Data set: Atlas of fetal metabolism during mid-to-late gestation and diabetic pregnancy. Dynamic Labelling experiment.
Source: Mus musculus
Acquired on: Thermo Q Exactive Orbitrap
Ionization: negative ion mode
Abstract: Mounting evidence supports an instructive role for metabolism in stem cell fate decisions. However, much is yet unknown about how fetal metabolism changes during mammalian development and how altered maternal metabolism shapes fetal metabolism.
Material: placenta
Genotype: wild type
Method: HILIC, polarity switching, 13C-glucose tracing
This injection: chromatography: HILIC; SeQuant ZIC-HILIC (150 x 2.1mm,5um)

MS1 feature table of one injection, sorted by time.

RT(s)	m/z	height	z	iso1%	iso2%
922	326.187	2.1e4	-	-	-
922	248.079	8.8e3	-	-	-
925	392.833	1.8e4	-	-	-
929	90.026	7.7e3	-	-	-
932	385.860	1.1e4	-	-	-
932	437.825	9.8e3	-	-	-
932	212.092	8.2e3	-	-	-
932	525.972	7.7e3	-	-	-
932	159.101	7.0e3	-	-	-
935	498.798	1.3e4	-	-	-
935	290.901	7.2e3	-	-	-
935	192.102	7.0e3	-	-	-
939	280.902	1.8e4	-	-	-
939	478.807	1.1e4	-	-	-
939	203.092	8.9e3	-	-	-
939	71.012	8.2e3	-	-	-
942	137.023	9.2e3	-	-	-
942	93.008	9.2e3	-	-	-
942	408.899	8.4e3	-	-	-
942	122.031	8.3e3	-	-	-
942	461.159	8.3e3	-	-	-
942	135.019	7.9e3	-	-	-
942	221.081	7.6e3	-	-	-
945	374.244	7.9e3	-	-	-
945	165.077	7.1e3	-	-	-
949	460.842	1.3e4	-	-	-
949	262.144	1.1e4	-	-	-
949	305.215	1.0e4	-	-	-
949	264.160	8.7e3	-	-	-
952	442.831	1.2e4	-	-	-
952	185.963	9.0e3	-	-	-
952	340.908	8.0e3	-	-	-
955	134.071	8.9e3	-	-	-
962	293.898	9.1e3	-	-	-
962	123.901	8.9e3	-	-	-
962	253.085	8.9e3	-	-	-
962	184.061	8.5e3	-	-	-
965	378.848	7.1e3	-	-	-
972	356.865	1.5e4	-	-	-
972	377.859	1.5e4	-	-	-
972	166.047	1.4e4	-	-	-
972	150.001	1.1e4	-	-	-
972	246.897	9.9e3	-	-	-
975	146.965	1.7e4	-	-	-
979	306.921	1.6e4	-	-	-
979	136.890	1.2e4	-	-	-
979	448.836	1.2e4	-	-	-
979	200.172	8.7e3	-	-	-
979	97.028	7.6e3	-	-	-
979	145.086	7.5e3	-	-	-
982	290.888	9.0e3	-	-	-
982	258.902	7.0e3	-	-	-
985	134.893	3.9e4	-	-	-
989	476.817	2.0e4	-	-	-
989	153.029	8.8e3	-	-	-
989	156.055	8.3e3	-	-	-
989	71.012	8.0e3	-	-	-
989	361.003	7.4e3	-	-	-
992	136.961	8.7e3	-	-	-
995	246.056	1.4e4	-	-	-
995	208.933	1.0e4	-	-	-
995	244.874	7.9e3	-	-	-
995	299.258	6.8e3	-	-	-
998	183.066	8.9e3	-	-	-
998	139.075	7.7e3	-	-	-
1002	296.907	8.4e3	-	-	-
1002	109.028	8.0e3	-	-	-
1005	569.935	1.5e4	-	-	-
1005	164.081	7.6e3	-	-	-
1005	123.044	6.9e3	-	-	-
1008	114.957	1.1e4	-	-	-
1008	116.932	1.0e4	-	-	-
1008	208.097	9.6e3	-	-	-
1008	274.880	7.3e3	-	-	-
1012	358.847	1.1e4	-	-	-
1015	436.825	3.2e4	-	-	-
1015	433.948	7.0e3	-	-	-
1018	338.863	9.2e3	-	-	-
1018	461.159	8.1e3	-	-	-
1022	139.974	7.3e3	-	-	-
1025	166.060	3.3e4	-	-	-
1025	71.012	7.3e3	-	-	-
1028	162.956	1.9e4	-	-	-
1028	89.041	1.3e4	-	-	-
1028	525.971	1.0e4	-	-	-
1028	350.859	9.5e3	-	-	-
1028	416.832	9.0e3	-	-	-
1028	128.070	7.7e3	-	-	-
1028	120.044	7.4e3	-	-	-
1035	185.963	8.4e3	-	-	-
1035	172.991	8.4e3	-	-	-
1038	140.034	8.5e3	-	-	-
1041	414.844	4.0e4	-	-	-
1041	105.054	9.5e3	-	-	-
1041	295.910	8.6e3	-	-	-
1045	354.877	7.2e4	-	-	-
1045	97.028	7.4e3	-	-	-
1048	156.907	1.6e4	-	-	-
1048	146.965	1.4e4	-	-	-
1048	292.874	8.3e3	-	-	-
